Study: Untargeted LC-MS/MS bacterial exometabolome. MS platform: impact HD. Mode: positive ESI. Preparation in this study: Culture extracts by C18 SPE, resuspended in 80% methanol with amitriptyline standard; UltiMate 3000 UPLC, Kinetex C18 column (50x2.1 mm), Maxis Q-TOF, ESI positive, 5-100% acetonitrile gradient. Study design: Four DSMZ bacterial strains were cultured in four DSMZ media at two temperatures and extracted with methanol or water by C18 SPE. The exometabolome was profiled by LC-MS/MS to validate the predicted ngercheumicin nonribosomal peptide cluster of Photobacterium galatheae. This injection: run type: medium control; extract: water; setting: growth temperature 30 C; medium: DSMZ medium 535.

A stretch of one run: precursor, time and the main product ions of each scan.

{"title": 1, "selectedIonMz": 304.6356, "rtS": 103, "x": [70.013, 84.033, 84.980, 86.049, 129.064, 130.048, 146.027, 147.078, 175.061, 188.042, 226.132, 230.062, 244.144, 245.146], "abundance": [20, 20, 12, 15, 35, 24, 35, 43, 12, 13, 14, 16, 100, 13]}

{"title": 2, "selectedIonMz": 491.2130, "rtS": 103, "x": [70.013, 86.049, 129.064, 164.002, 171.045, 181.030, 182.015, 183.018, 183.120, 203.076, 229.131, 230.133, 246.021, 263.049], "abundance": [7, 10, 9, 7, 26, 7, 66, 6, 7, 8, 100, 15, 9, 14]}

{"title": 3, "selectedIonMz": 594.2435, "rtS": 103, "x": [138.018, 155.048, 173.098, 201.095, 202.026, 203.076, 219.056, 277.067, 284.105, 316.134, 348.110, 392.102, 399.142, 463.142], "abundance": [100, 23, 14, 15, 39, 17, 55, 14, 13, 13, 16, 13, 14, 23]}

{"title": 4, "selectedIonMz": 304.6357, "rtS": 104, "x": [70.013, 84.033, 86.048, 129.063, 130.048, 141.066, 146.028, 147.078, 175.058, 188.040, 226.132, 230.060, 244.143, 245.146], "abundance": [21, 21, 13, 29, 23, 14, 36, 43, 12, 14, 17, 14, 100, 12]}

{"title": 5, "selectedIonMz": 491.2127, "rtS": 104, "x": [70.013, 86.048, 129.064, 154.016, 171.045, 182.015, 183.018, 183.119, 203.077, 229.131, 230.134, 246.021, 263.050, 427.212], "abundance": [12, 8, 12, 7, 28, 76, 9, 11, 7, 100, 13, 7, 13, 8]}

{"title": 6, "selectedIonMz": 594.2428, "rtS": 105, "x": [138.018, 155.047, 173.098, 202.026, 203.076, 219.055, 244.108, 277.066, 284.105, 348.110, 392.101, 399.141, 463.142, 530.244], "abundance": [100, 24, 12, 37, 21, 66, 17, 12, 12, 18, 12, 14, 22, 11]}

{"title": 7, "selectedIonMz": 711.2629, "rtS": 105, "x": [129.063, 203.076, 227.077, 296.107, 321.142, 332.130, 344.169, 349.138, 413.195, 414.197, 478.186, 595.271, 613.284, 711.263], "abundance": [20, 32, 26, 50, 30, 18, 69, 21, 100, 21, 21, 29, 30, 19]}

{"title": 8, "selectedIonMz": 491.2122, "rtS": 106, "x": [70.013, 86.048, 129.063, 154.016, 171.046, 182.015, 183.019, 183.120, 199.044, 229.131, 230.133, 246.022, 263.051, 427.211], "abundance": [9, 7, 9, 6, 24, 58, 6, 11, 7, 100, 12, 8, 12, 7]}

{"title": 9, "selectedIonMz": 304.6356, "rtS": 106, "x": [70.013, 84.033, 84.980, 86.048, 129.064, 130.030, 130.048, 146.028, 147.078, 188.042, 226.131, 230.061, 244.144, 245.146], "abundance": [26, 25, 15, 18, 42, 13, 21, 30, 53, 14, 15, 17, 100, 13]}

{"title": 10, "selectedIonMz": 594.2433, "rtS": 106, "x": [127.047, 132.064, 138.018, 155.047, 202.026, 203.076, 219.054, 244.107, 277.068, 284.104, 348.109, 399.142, 463.144, 530.242], "abundance": [12, 12, 100, 20, 36, 17, 60, 15, 15, 12, 22, 14, 20, 11]}

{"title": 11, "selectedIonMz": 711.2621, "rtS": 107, "x": [129.064, 167.049, 203.076, 227.079, 296.107, 321.140, 344.168, 349.138, 413.195, 414.199, 478.189, 595.273, 613.282, 711.267], "abundance": [29, 20, 36, 27, 57, 30, 62, 23, 100, 26, 22, 28, 30, 19]}

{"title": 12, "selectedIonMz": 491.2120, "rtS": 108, "x": [70.013, 86.049, 129.063, 171.045, 182.015, 183.018, 183.120, 199.045, 203.076, 215.113, 229.131, 230.134, 246.021, 263.049], "abundance": [8, 10, 9, 26, 67, 7, 9, 6, 5, 6, 100, 13, 10, 14]}

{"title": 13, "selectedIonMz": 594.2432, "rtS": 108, "x": [127.048, 132.065, 138.018, 155.048, 202.026, 203.076, 219.055, 277.068, 284.107, 348.110, 376.160, 399.140, 463.144, 530.244], "abundance": [13, 14, 100, 24, 46, 27, 57, 14, 15, 20, 13, 14, 19, 14]}

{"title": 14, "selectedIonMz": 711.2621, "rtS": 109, "x": [167.050, 203.076, 227.079, 244.108, 296.107, 321.140, 332.131, 344.169, 349.139, 413.194, 414.198, 478.189, 595.273, 613.283], "abundance": [21, 37, 34, 23, 54, 31, 23, 63, 21, 100, 23, 29, 30, 26]}

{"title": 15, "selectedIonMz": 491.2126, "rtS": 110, "x": [70.013, 86.049, 129.064, 154.016, 171.045, 182.015, 183.018, 183.120, 199.043, 229.131, 230.134, 246.021, 263.051, 427.210], "abundance": [9, 9, 8, 7, 23, 70, 7, 9, 8, 100, 14, 9, 11, 7]}

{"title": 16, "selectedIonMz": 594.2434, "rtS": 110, "x": [127.047, 138.018, 155.048, 201.096, 202.026, 203.076, 219.055, 244.109, 245.056, 284.106, 348.109, 376.162, 399.142, 463.142], "abundance": [15, 100, 22, 13, 38, 27, 67, 13, 12, 17, 24, 13, 15, 22]}

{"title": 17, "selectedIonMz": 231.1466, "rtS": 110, "x": [69.018, 70.013, 72.030, 74.010, 84.034, 86.048, 87.052, 102.011, 116.028, 120.025, 143.036, 150.933, 158.063, 212.015], "abundance": [9, 33, 8, 5, 5, 100, 9, 4, 5, 3, 6, 6, 14, 5]}

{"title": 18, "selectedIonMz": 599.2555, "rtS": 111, "x": [70.014, 136.038, 138.018, 188.063, 203.076, 204.079, 206.076, 207.087, 244.106, 249.102, 277.099, 285.105, 333.131, 366.155], "abundance": [4, 11, 4, 7, 100, 10, 5, 7, 4, 17, 6, 4, 8, 4]}

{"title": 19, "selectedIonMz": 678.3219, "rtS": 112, "x": [185.063, 235.064, 244.107, 245.055, 304.088, 322.100, 331.147, 332.131, 333.134, 407.194, 417.181, 435.191, 675.332, 678.323], "abundance": [24, 35, 70, 27, 38, 54, 19, 100, 19, 27, 41, 48, 23, 41]}

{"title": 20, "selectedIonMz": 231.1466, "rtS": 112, "x": [69.017, 70.013, 72.032, 84.034, 86.048, 87.052, 116.029, 132.919, 139.049, 150.934, 158.065, 168.050, 181.069, 212.008], "abundance": [4, 34, 12, 3, 100, 6, 6, 4, 3, 3, 11, 4, 3, 4]}

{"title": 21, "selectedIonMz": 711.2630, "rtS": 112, "x": [136.039, 167.049, 203.076, 227.079, 296.107, 321.141, 332.131, 344.169, 349.140, 413.195, 414.198, 478.189, 595.271, 613.281], "abundance": [21, 23, 44, 25, 59, 35, 34, 61, 21, 100, 28, 20, 36, 32]}

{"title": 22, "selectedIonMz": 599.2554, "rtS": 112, "x": [70.014, 136.038, 138.018, 188.062, 203.076, 204.078, 206.076, 207.085, 244.107, 249.102, 277.100, 333.130, 366.152, 369.156], "abundance": [3, 10, 3, 6, 100, 11, 5, 7, 3, 17, 6, 8, 4, 3]}

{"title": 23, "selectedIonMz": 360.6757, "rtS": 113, "x": [70.013, 84.032, 86.049, 110.029, 116.030, 129.064, 156.043, 166.030, 181.032, 197.101, 199.153, 226.094, 289.141, 337.136], "abundance": [19, 22, 52, 100, 57, 98, 19, 18, 15, 28, 21, 24, 17, 16]}

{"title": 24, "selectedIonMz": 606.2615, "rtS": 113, "x": [203.076, 217.057, 230.089, 231.074, 243.112, 244.109, 244.144, 245.055, 328.100, 346.111, 376.160, 475.162, 488.249, 572.273], "abundance": [100, 66, 15, 58, 31, 21, 37, 80, 15, 62, 16, 23, 18, 14]}

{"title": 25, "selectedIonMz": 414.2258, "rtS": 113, "x": [70.013, 86.049, 120.041, 129.064, 130.011, 143.082, 147.041, 148.044, 159.059, 162.058, 227.080, 244.107, 245.110, 303.080], "abundance": [16, 15, 5, 4, 17, 20, 63, 5, 6, 5, 12, 100, 16, 4]}

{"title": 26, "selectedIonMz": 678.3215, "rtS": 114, "x": [185.063, 235.063, 244.107, 245.055, 304.088, 322.100, 331.146, 332.131, 389.184, 407.195, 417.180, 435.192, 675.334, 678.324], "abundance": [21, 47, 90, 29, 58, 75, 21, 100, 20, 38, 51, 64, 25, 60]}

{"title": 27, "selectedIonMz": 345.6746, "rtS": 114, "x": [72.029, 84.032, 86.049, 110.029, 116.029, 129.064, 147.078, 157.064, 173.098, 183.082, 201.096, 227.081, 229.094, 262.120], "abundance": [33, 42, 100, 38, 54, 84, 38, 34, 79, 51, 99, 51, 40, 72]}

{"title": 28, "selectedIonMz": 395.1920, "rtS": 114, "x": [74.009, 86.049, 116.029, 120.040, 128.068, 129.067, 132.064, 136.039, 187.116, 230.116, 233.128, 257.127, 275.141, 311.145], "abundance": [9, 17, 29, 19, 100, 11, 15, 12, 10, 28, 24, 10, 24, 9]}

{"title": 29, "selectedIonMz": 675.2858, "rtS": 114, "x": [147.041, 157.064, 185.062, 235.063, 244.107, 245.055, 304.088, 322.100, 332.131, 333.134, 389.184, 407.193, 417.180, 435.191], "abundance": [12, 12, 19, 36, 64, 22, 42, 51, 100, 15, 15, 31, 36, 47]}

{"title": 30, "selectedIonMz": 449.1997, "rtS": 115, "x": [86.049, 104.009, 116.029, 130.048, 141.029, 157.063, 159.058, 175.077, 185.063, 186.065, 203.076, 205.075, 247.089, 316.117], "abundance": [11, 58, 61, 64, 26, 29, 14, 69, 100, 12, 57, 13, 35, 13]}

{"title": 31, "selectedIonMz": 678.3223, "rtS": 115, "x": [185.062, 235.063, 244.107, 245.055, 304.087, 322.099, 331.147, 332.132, 389.182, 407.195, 417.180, 435.192, 675.333, 678.322], "abundance": [21, 45, 100, 24, 62, 88, 24, 83, 20, 42, 55, 71, 21, 63]}

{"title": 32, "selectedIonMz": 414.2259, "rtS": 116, "x": [70.013, 86.049, 110.028, 120.040, 129.064, 130.011, 143.082, 147.041, 159.059, 162.059, 169.101, 227.078, 244.107, 245.111], "abundance": [17, 16, 5, 6, 6, 18, 25, 62, 6, 5, 4, 16, 100, 13]}

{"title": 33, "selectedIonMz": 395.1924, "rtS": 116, "x": [86.049, 98.015, 116.030, 120.027, 120.041, 128.068, 129.070, 132.064, 136.040, 162.042, 230.115, 233.126, 275.141, 311.146], "abundance": [14, 6, 15, 6, 11, 100, 10, 7, 8, 7, 25, 13, 21, 9]}

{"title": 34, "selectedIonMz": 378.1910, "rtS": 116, "x": [70.013, 72.029, 86.049, 91.009, 110.029, 116.029, 119.008, 120.040, 129.063, 136.038, 137.042, 221.080, 235.122, 236.123], "abundance": [3, 2, 3, 2, 3, 23, 3, 4, 3, 100, 8, 4, 16, 2]}

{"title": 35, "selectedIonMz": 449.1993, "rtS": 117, "x": [74.009, 104.009, 116.030, 130.048, 141.029, 157.064, 159.058, 175.077, 185.063, 186.066, 203.075, 205.074, 247.089, 316.116], "abundance": [8, 54, 64, 57, 27, 27, 10, 69, 100, 9, 51, 10, 32, 12]}

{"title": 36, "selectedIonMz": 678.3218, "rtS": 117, "x": [185.063, 235.061, 244.108, 245.055, 304.088, 322.099, 331.147, 332.131, 389.182, 407.195, 417.180, 435.191, 675.333, 678.323], "abundance": [21, 39, 100, 22, 61, 81, 26, 73, 23, 44, 59, 64, 19, 68]}

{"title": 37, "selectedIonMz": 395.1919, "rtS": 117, "x": [86.049, 116.029, 120.040, 128.069, 129.071, 132.063, 162.043, 164.074, 212.103, 230.116, 233.127, 257.130, 275.141, 311.145], "abundance": [15, 12, 7, 100, 9, 6, 5, 7, 7, 23, 10, 5, 18, 9]}

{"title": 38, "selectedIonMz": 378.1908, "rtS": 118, "x": [70.014, 72.029, 86.049, 91.007, 110.029, 116.030, 119.009, 120.041, 129.064, 136.038, 137.042, 190.093, 221.079, 235.120], "abundance": [3, 3, 2, 2, 3, 21, 3, 3, 2, 100, 7, 2, 4, 17]}

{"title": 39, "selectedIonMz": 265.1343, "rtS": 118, "x": [70.014, 72.029, 83.996, 84.033, 86.049, 103.010, 110.029, 120.040, 129.064, 130.047, 147.077, 166.054, 227.089, 244.144], "abundance": [14, 39, 20, 7, 20, 10, 77, 100, 14, 7, 10, 13, 12, 13]}

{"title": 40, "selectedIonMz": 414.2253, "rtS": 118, "x": [70.013, 86.049, 110.029, 120.040, 129.062, 130.011, 143.082, 147.041, 156.043, 162.058, 183.120, 227.078, 244.107, 245.110], "abundance": [20, 16, 11, 8, 7, 26, 24, 65, 7, 9, 6, 15, 100, 10]}

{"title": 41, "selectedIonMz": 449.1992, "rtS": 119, "x": [104.009, 112.034, 116.030, 130.048, 141.030, 157.063, 175.077, 185.063, 186.066, 203.075, 205.074, 244.090, 247.090, 316.116], "abundance": [58, 8, 63, 62, 24, 28, 72, 100, 10, 47, 12, 9, 31, 11]}

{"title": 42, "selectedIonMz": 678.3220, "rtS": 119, "x": [185.062, 235.061, 244.107, 245.055, 304.087, 322.100, 331.147, 332.131, 389.183, 407.194, 417.179, 435.191, 436.194, 678.324], "abundance": [17, 40, 100, 18, 63, 83, 26, 54, 21, 39, 61, 72, 17, 65]}

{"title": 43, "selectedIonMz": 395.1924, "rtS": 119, "x": [86.049, 116.030, 120.040, 128.068, 129.071, 136.039, 162.043, 164.075, 212.102, 229.132, 230.115, 233.127, 275.142, 311.144], "abundance": [13, 5, 3, 100, 8, 3, 6, 5, 5, 4, 26, 10, 18, 8]}

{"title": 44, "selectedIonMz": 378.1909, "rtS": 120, "x": [70.014, 72.030, 86.048, 110.029, 116.029, 119.009, 136.038, 137.041, 190.095, 221.078, 235.121, 236.123], "abundance": [2, 3, 2, 3, 20, 3, 100, 7, 2, 4, 17, 2]}

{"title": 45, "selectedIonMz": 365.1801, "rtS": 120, "x": [86.013, 86.048, 110.029, 120.040, 128.068, 129.069, 132.064, 188.063, 199.117, 203.113, 212.104, 230.116, 245.128, 281.132], "abundance": [37, 27, 18, 21, 100, 16, 44, 23, 10, 26, 10, 17, 21, 27]}

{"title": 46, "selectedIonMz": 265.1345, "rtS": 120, "x": [70.014, 72.029, 83.996, 84.032, 86.049, 103.011, 110.029, 111.032, 120.041, 129.063, 136.039, 166.053, 227.090, 244.144], "abundance": [14, 37, 27, 13, 33, 10, 100, 9, 98, 12, 10, 27, 11, 12]}

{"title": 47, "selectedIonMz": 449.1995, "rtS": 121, "x": [104.009, 116.030, 130.048, 141.030, 157.064, 159.053, 175.077, 185.063, 186.066, 199.080, 203.076, 205.075, 247.090, 316.117], "abundance": [60, 64, 61, 23, 31, 7, 69, 100, 11, 7, 51, 11, 33, 12]}

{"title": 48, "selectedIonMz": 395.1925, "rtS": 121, "x": [84.980, 86.049, 116.029, 120.026, 128.068, 129.071, 162.043, 164.074, 212.103, 230.115, 231.118, 233.126, 275.141, 311.144], "abundance": [3, 14, 3, 3, 100, 9, 7, 5, 5, 22, 3, 8, 14, 9]}

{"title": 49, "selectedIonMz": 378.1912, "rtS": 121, "x": [70.013, 72.030, 110.029, 116.030, 119.009, 136.039, 137.042, 190.094, 221.080, 235.121, 236.125], "abundance": [4, 3, 2, 20, 3, 100, 7, 3, 3, 19, 3]}

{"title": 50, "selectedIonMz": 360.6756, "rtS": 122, "x": [70.013, 84.033, 86.049, 110.029, 116.030, 129.064, 156.043, 166.030, 176.087, 226.094, 235.097, 251.129, 289.141, 337.137], "abundance": [14, 18, 22, 100, 67, 78, 14, 12, 19, 21, 15, 14, 17, 12]}

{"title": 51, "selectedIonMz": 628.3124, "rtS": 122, "x": [104.009, 129.064, 147.077, 226.131, 238.096, 244.144, 245.147, 263.086, 314.101, 315.104, 315.187, 344.169, 385.144, 628.313], "abundance": [16, 9, 15, 13, 5, 100, 12, 4, 36, 7, 11, 8, 5, 75]}

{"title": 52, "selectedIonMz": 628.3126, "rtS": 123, "x": [104.009, 129.064, 147.077, 226.131, 227.079, 238.096, 244.144, 245.146, 314.102, 315.105, 315.187, 344.168, 385.142, 628.313], "abundance": [16, 10, 15, 13, 5, 5, 100, 14, 34, 7, 12, 8, 6, 80]}

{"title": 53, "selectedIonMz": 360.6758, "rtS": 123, "x": [70.013, 83.995, 84.033, 86.048, 110.029, 116.030, 129.063, 156.044, 166.029, 176.088, 226.095, 235.096, 289.141, 337.136], "abundance": [12, 12, 22, 23, 100, 64, 84, 20, 11, 21, 16, 14, 21, 11]}

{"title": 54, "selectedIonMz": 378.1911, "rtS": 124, "x": [70.013, 72.030, 110.029, 116.030, 119.009, 136.039, 137.042, 221.080, 235.121], "abundance": [2, 3, 2, 20, 3, 100, 9, 3, 17]}

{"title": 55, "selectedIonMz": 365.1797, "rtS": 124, "x": [86.012, 86.049, 120.041, 128.068, 129.070, 132.064, 164.075, 188.062, 199.117, 203.113, 212.103, 230.116, 245.127, 281.130], "abundance": [7, 18, 6, 100, 8, 9, 7, 6, 6, 13, 6, 19, 19, 10]}

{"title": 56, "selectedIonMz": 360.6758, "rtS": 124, "x": [70.013, 83.996, 84.033, 86.049, 110.029, 116.030, 129.064, 156.044, 166.029, 176.087, 223.130, 226.094, 235.096, 289.142], "abundance": [17, 10, 18, 20, 100, 57, 73, 16, 10, 22, 11, 16, 12, 12]}

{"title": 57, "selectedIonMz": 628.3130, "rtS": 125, "x": [70.013, 104.009, 129.063, 147.077, 226.131, 238.095, 244.143, 245.146, 314.101, 315.104, 315.188, 344.169, 385.144, 628.313], "abundance": [4, 15, 9, 14, 15, 5, 100, 13, 36, 6, 13, 7, 7, 84]}

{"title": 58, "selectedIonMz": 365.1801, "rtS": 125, "x": [84.981, 86.012, 86.049, 110.028, 128.068, 129.068, 132.027, 132.063, 199.117, 203.112, 212.103, 230.115, 245.127, 281.132], "abundance": [4, 5, 15, 7, 100, 8, 4, 7, 5, 8, 4, 20, 16, 10]}

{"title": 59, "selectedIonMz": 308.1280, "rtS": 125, "x": [70.013, 83.996, 84.033, 102.011, 104.009, 129.064, 139.050, 181.067, 195.086, 205.071, 209.065, 222.099, 240.112, 286.122], "abundance": [22, 16, 25, 11, 13, 100, 13, 13, 13, 16, 13, 34, 52, 16]}

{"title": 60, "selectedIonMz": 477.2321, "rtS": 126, "x": [70.013, 86.048, 150.020, 151.028, 157.063, 168.033, 201.096, 214.028, 217.057, 229.131, 230.133, 243.112, 245.057, 249.069], "abundance": [14, 9, 37, 33, 37, 25, 7, 26, 11, 100, 13, 9, 8, 16]}
